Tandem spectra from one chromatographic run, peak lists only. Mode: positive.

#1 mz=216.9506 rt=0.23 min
62.9821 4
80.9480 47
82.9450 10
84.0808 5
84.9598 10
90.9766 17
120.0033 19
129.0035 14
143.0190 6
147.0139 14
149.0122 6
150.0139 100
158.0298 6
159.0139 5
159.0507 6
176.0403 5
205.9887 23
216.9507 4

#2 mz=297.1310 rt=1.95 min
60.0287 5
87.0009 6
87.0441 14
89.0597 10
90.9271 6
91.8886 7
103.0392 13
104.1069 7
111.8895 6
146.9083 6
179.1450 6
185.0183 6
205.9652 7
297.1309 100

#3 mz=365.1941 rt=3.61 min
71.0494 7
81.0701 6
85.0649 11
91.8886 8
93.0699 6
97.0648 9
99.0441 10
107.0859 7
109.1017 8
113.0964 6
119.0860 6
121.0286 8
121.1014 10
123.0806 8
135.0806 8
137.0967 6
149.0961 9
165.0910 9
167.1066 7
183.1019 8
195.0996 12
234.2929 6
245.1442 7
260.8952 6
273.1809 6
349.1992 6
356.8541 6
365.1936 100

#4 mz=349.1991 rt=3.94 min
67.0546 13
71.0494 6
81.0700 9
83.0491 6
90.9766 10
93.0699 8
95.0857 8
97.1012 7
99.0441 12
99.0806 10
107.0856 14
109.1014 17
123.0807 8
125.0963 12
135.1172 11
143.1070 6
145.0861 13
149.0598 6
151.1120 7
153.0911 6
155.1066 14
159.1168 6
173.1173 10
193.0849 7
277.2164 11
315.1803 8
333.2067 6
349.1981 100

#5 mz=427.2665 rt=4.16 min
71.0495 8
81.0702 6
85.0649 9
90.9769 10
93.0701 6
95.0855 7
97.0650 8
97.1014 7
99.0441 10
109.0651 12
119.0857 9
121.1021 7
123.0809 8
125.0965 14
127.1122 9
137.0966 8
141.0916 6
149.1329 6
165.0913 6
167.1072 7
183.1022 15
209.1546 8
242.1808 7
335.9610 6
362.2311 6
375.2174 7
411.2374 7
427.2663 100

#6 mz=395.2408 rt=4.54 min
60.0448 5
66.0109 4
84.1041 4
86.9569 4
91.8879 5
109.0648 6
109.1014 6
113.0597 5
125.0963 11
154.0956 4
163.1117 4
176.1733 5
178.7856 5
189.1276 6
195.1231 7
211.1696 9
265.9283 6
395.2401 100

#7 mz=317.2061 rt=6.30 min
75.0382 4
81.0702 7
97.0937 5
97.1012 4
115.9764 5
127.9550 5
144.1673 4
149.0598 13
150.0636 6
182.8950 5
317.2062 100

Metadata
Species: Homo sapiens
Mass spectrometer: Q Exactive
Preparation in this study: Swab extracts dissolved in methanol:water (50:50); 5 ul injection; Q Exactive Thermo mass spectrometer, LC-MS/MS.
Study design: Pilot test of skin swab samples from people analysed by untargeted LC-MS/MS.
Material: skin swab
Method: Q Exactive, LC-MS/MS
Extract: methanol:water (50:50)
Project: CMI Loreal pilot swab samples test
Repository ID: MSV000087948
